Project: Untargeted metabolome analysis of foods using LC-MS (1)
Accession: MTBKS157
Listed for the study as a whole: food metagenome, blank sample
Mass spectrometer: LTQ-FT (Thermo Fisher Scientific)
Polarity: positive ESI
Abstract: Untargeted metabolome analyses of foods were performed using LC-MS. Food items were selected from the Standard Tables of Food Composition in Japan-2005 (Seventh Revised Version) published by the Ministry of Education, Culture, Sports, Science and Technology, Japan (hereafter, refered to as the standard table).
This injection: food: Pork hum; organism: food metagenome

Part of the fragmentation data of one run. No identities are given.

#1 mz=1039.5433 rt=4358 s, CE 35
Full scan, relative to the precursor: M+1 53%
918.9928 100
1022.7732 59

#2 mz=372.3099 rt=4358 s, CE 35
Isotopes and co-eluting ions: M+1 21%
210.9939 33
313.2037 100
354.2592 14

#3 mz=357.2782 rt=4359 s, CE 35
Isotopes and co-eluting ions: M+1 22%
135.1748 12
147.0858 5
149.1649 6
161.1692 21
162.8500 4
175.1191 11
189.1572 12
193.0298 5
195.2371 3
201.1579 11
203.1583 13
207.0824 8
211.1478 6
215.2237 13
217.2141 7
221.1544 30
229.1604 10
235.2379 4
243.2041 14
247.1889 22
257.3138 11
261.2889 11
275.2465 37
287.3213 3
301.2319 7
311.3074 3
321.2822 21
339.3048 100

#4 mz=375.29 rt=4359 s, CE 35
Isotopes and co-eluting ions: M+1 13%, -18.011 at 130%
157.1832 5
274.2325 10
295.3548 12
308.2841 4
312.2555 4
327.1232 4
329.2666 6
339.3866 10
357.2757 100
369.9084 3

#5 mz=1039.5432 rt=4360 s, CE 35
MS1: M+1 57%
552.3391 68
677.2222 48
740.1536 21
769.7742 58
861.4731 100
907.4790 27
1011.3955 17

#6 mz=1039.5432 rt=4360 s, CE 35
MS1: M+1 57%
592.4723 37
715.0515 10
726.1995 37
857.8746 61
918.8203 71
958.9518 100
996.7294 42
1005.2236 21
1022.8540 29

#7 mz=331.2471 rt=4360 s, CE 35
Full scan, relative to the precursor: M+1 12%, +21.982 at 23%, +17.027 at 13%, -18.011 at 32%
277.2717 6
295.2740 100
313.1829 99

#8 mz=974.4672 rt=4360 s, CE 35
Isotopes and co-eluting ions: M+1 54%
634.4268 10
778.3610 8
796.3586 7
856.6700 3
876.0148 23
876.6222 100
892.5057 5
894.5665 28
910.5867 3
931.7115 7

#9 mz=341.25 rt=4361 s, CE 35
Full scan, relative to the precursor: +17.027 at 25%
247.2585 6
323.2354 100

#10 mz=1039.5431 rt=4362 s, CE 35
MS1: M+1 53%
941.3774 74
977.4825 26
1022.3326 100

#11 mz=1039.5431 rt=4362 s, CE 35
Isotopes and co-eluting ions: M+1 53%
692.7787 24
746.8535 32
770.4495 100
841.9795 36
854.8374 83
891.8031 95
980.7234 14

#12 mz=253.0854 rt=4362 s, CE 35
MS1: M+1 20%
80.9560 3
96.8940 6
121.1321 11
129.0364 14
135.0941 7
151.0640 100
152.0389 18
154.8685 4
161.1552 8
167.0542 4
169.2143 14
179.0672 7
183.0311 6
193.1191 6
211.0488 4
217.2374 24
221.2423 7
225.1853 15
225.8892 3
233.0748 8
235.1140 50
238.1885 44
239.0277 4

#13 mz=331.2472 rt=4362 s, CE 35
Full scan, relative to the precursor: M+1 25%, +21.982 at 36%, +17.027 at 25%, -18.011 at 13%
277.3484 3
295.2872 74
313.0696 100

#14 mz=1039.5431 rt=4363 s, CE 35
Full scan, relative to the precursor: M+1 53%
724.6871 100
871.0962 42
1011.7896 50

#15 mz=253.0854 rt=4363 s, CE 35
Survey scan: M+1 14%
97.0871 3
127.0296 5
134.9686 9
150.9161 100
152.0585 18
155.0330 5
161.0518 5
177.0656 5
179.0874 4
185.1258 18
197.2041 9
210.1535 6
211.2380 4
217.2002 7
235.2820 30
238.2178 12
239.1057 5

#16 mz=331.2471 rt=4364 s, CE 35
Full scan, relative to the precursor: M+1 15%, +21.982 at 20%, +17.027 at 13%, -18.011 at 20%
183.0706 4
202.8361 3
277.2462 4
295.2286 96
313.2419 100

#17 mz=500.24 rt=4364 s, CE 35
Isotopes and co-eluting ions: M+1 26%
317.8400 5
344.4094 6
355.1755 14
364.1967 33
367.4091 12
368.3211 12
369.2390 41
373.7791 35
374.9795 6
387.2911 9
392.9751 27
400.8069 6
403.2951 11
411.1224 7
412.4541 10
415.0778 6
422.4658 12
425.1264 6
428.3036 37
440.4508 6
451.0035 23
453.1720 19
454.0798 10
464.7927 40
465.5122 5
482.0726 100
483.3910 47
491.7832 11

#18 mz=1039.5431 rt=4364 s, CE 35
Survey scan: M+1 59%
964.5272 100

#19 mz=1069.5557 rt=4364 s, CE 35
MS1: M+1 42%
345.1652 100
444.0201 17
561.9161 40
889.8824 48

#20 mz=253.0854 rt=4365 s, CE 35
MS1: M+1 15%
103.0121 4
129.0652 18
151.0222 100
151.9330 9
155.0275 7
165.2039 8
168.8778 9
177.0771 5
179.0934 15
194.9363 4
225.1164 26
235.0687 36
238.1268 28

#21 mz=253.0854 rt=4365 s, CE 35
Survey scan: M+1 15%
94.8943 5
102.8758 7
129.0724 6
129.9924 17
144.9495 12
148.8977 16
151.0000 100
152.0693 62
152.9015 11
167.1507 17
179.1569 19
182.9698 12
183.9536 9
188.0490 19
195.9662 7
197.0969 16
206.0118 5
208.9104 9
225.0772 27
226.0537 49
227.2612 17
235.9604 42
238.2098 8
239.0487 41
240.1427 12

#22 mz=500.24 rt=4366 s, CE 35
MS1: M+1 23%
227.8617 36
318.0151 49
324.8958 11
349.2395 77
361.1678 30
365.4388 21
369.1929 54
387.2928 12
394.1880 22
417.3856 31
435.8977 10
442.9018 24
447.5208 6
456.0797 10
462.6520 50
481.3712 44
482.8021 49
490.1218 100

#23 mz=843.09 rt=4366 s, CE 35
317.7475 11
448.7238 15
594.8623 100
612.3351 33
641.2676 12
651.7925 28
749.5790 92
753.5201 28
796.5892 31
806.4971 36

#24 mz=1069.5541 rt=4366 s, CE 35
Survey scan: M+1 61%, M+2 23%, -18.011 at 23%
760.7786 37
805.2925 15
850.6693 68
936.7209 30
939.5214 36
1025.5787 100
1032.5082 80
1051.6891 31

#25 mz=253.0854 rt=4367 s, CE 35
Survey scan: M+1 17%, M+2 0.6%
120.8369 5
123.0880 4
129.1493 7
129.8974 6
150.9935 100
151.9632 17
157.0789 6
166.1460 10
168.0550 8
177.1446 4
179.0325 4
180.0160 5
195.1581 6
216.8847 6
225.0336 6
236.2872 6
239.2494 4
239.8748 5

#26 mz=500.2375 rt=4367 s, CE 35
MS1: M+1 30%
289.3263 38
342.3152 14
351.0085 14
359.3583 100
409.3734 55
429.7063 50
482.2392 67
483.4224 13

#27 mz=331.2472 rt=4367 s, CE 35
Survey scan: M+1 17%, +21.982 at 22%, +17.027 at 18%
183.0345 3
278.3298 4
284.2175 11
296.2070 100
314.1435 93

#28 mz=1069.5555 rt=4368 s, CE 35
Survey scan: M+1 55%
291.1226 40
824.2878 100
962.2959 63
1032.6636 46
1051.6511 66

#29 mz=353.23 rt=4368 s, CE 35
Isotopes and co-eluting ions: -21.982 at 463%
147.1365 6
183.9695 24
189.1073 4
192.9629 3
201.0855 4
208.0893 3
209.0419 7
227.0547 10
237.1084 15
251.0513 5
253.1729 6
257.2287 6
261.2811 15
269.0034 7
275.0542 6
279.2715 13
292.0814 4
293.0112 8
299.2295 7
311.0168 9
321.2346 3
335.3533 100
336.3159 3
338.0894 7
343.3534 5

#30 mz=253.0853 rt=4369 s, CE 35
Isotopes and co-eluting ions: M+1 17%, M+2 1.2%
129.0479 7
150.9324 100
151.9539 14
179.0667 5
185.1196 5
197.1261 11
225.2578 13
236.1157 4
238.1264 19
239.1320 8

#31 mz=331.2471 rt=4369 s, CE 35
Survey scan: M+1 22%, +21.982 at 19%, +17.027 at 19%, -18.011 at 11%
243.0283 4
278.8293 3
296.3413 100
314.1564 88
315.1346 4

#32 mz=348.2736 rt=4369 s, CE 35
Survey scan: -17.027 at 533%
136.0120 10
181.1302 12
183.9939 15
218.2086 7
223.1547 5
232.2050 4
235.0461 5
237.1619 5
247.1868 4
251.1361 10
252.8179 11
255.1446 5
258.7279 9
259.9875 4
265.3105 5
271.2393 6
281.0966 6
299.0634 10
311.9867 12
313.1654 29
325.1450 6
330.1293 63
331.1578 100

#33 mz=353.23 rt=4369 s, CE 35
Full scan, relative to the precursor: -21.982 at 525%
137.0483 6
184.1784 4
208.9797 9
223.2707 10
236.2344 5
237.1018 3
241.2543 5
243.1479 14
253.2584 6
257.2461 7
263.2479 8
279.1970 20
306.7051 6
308.2349 5
317.3496 6
325.2197 4
334.7889 13
335.3947 100

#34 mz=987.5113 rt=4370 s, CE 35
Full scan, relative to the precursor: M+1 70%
515.7325 27
581.5977 13
582.4224 86
640.6508 100
645.2300 88
653.4185 53
679.6157 34
694.6266 14
734.1229 20
915.2964 58

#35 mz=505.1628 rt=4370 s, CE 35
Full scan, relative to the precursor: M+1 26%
185.8046 3
224.2115 8
253.1335 100
295.1366 3
299.1199 4
329.3329 4
376.3330 5
376.9657 5
391.2975 5
391.9527 3
405.2771 4
431.6631 15
442.3448 5
462.6698 7
463.3022 6
469.3848 8
486.3109 27
487.3566 8

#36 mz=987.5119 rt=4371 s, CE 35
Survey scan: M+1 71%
405.3299 41
423.4803 20
452.9572 11
586.4501 19
625.4382 15
645.2596 32
808.9653 35
865.4204 37
936.6492 100
969.0710 37

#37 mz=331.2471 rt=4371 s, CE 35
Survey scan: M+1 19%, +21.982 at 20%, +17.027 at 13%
278.1018 5
296.2740 83
314.2030 100

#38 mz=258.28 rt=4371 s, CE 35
240.2433 100

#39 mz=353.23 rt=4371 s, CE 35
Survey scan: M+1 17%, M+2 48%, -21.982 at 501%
173.1550 5
184.0474 8
213.2082 4
233.1973 6
250.2347 8
254.2204 6
261.1981 59
263.0681 4
277.3278 6
279.0199 22
293.3600 8
295.3241 9
306.6929 3
317.1140 4
320.2437 19
335.3261 100

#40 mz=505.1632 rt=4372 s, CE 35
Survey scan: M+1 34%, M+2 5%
253.2376 100
297.3423 5
354.9373 3
389.0303 5
421.8304 4
430.8309 12
431.4372 8
433.2881 3
440.0945 4
455.3854 5
458.5557 3
459.2603 3
469.4986 4
473.2625 4
486.0390 31
487.3279 20

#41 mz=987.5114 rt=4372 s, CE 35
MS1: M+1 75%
423.1709 21
468.1668 59
492.8113 27
627.3488 45
820.0521 34
887.0781 23
968.9106 100

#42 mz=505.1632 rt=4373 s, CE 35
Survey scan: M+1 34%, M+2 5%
145.8707 10
236.9104 11
247.2561 27
253.2361 33
254.0840 100
298.3271 16
326.3368 14
371.2188 10
391.1006 5
423.7364 21
443.7506 11
456.9176 18
462.2281 36
469.6523 11
487.4048 56
488.4019 10

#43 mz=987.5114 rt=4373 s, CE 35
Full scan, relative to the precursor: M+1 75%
382.2498 32
581.5043 100
582.1715 42
600.5569 19
672.4969 23
776.4431 17
826.4352 38
850.0510 7
890.5757 71
956.9606 52
963.6478 47
970.5593 24

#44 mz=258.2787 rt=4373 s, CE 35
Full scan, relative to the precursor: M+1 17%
240.2764 100

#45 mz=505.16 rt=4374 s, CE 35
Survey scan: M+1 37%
253.1825 100
392.0209 3
486.3152 6
487.3781 7

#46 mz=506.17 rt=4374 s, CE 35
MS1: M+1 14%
215.2596 5
228.9642 7
254.2383 100
271.2768 4
317.0570 5
325.1329 10
327.3467 7
330.1049 3
341.1544 13
358.1806 11
371.0443 6
392.2242 8
409.1635 14
414.3026 5
432.0697 21
433.2320 13
445.4687 4
448.3546 4
449.3854 10
460.4413 5
469.7155 3
470.9754 12
477.2432 4
487.2698 54
488.0394 7
489.0027 14
498.8521 26
503.2608 4

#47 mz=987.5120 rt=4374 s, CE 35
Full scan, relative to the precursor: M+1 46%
582.7667 85
603.7805 38
658.5519 100
667.5978 77
703.6078 70
722.5239 54
797.7147 42
826.4783 94
839.9281 43
969.7396 100

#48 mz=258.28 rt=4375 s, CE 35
85.0730 62
128.1092 95
167.0588 100
202.2253 39
212.0779 38
222.0313 36
244.2060 14

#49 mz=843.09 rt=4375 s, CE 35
454.8496 100
456.7960 20
532.6176 26
573.1014 38
824.6691 9

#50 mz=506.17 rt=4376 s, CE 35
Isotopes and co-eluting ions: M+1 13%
180.9099 5
253.1351 100
254.1753 87
313.1486 7
333.1400 4
353.0893 4
375.3770 7
379.7166 8
422.3916 5
433.4682 8
437.6815 6
465.4329 25
469.4812 21
470.8388 7
481.4383 4
487.5489 54
488.6796 14
489.5200 7

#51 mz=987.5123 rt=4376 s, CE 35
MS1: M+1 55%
302.7421 15
423.7276 57
468.9414 20
580.5702 63
581.4969 42
582.5842 100
599.0085 8
645.1762 13
646.4235 26
662.7232 22
663.7292 5
700.0551 17
707.1727 18
716.8729 13
743.0046 26
756.4002 19
772.6011 27
774.5522 30
793.0443 11
825.3066 13
837.6416 25
844.4274 32
919.4535 19
925.8043 25
942.2158 49
952.6335 28
970.5411 13
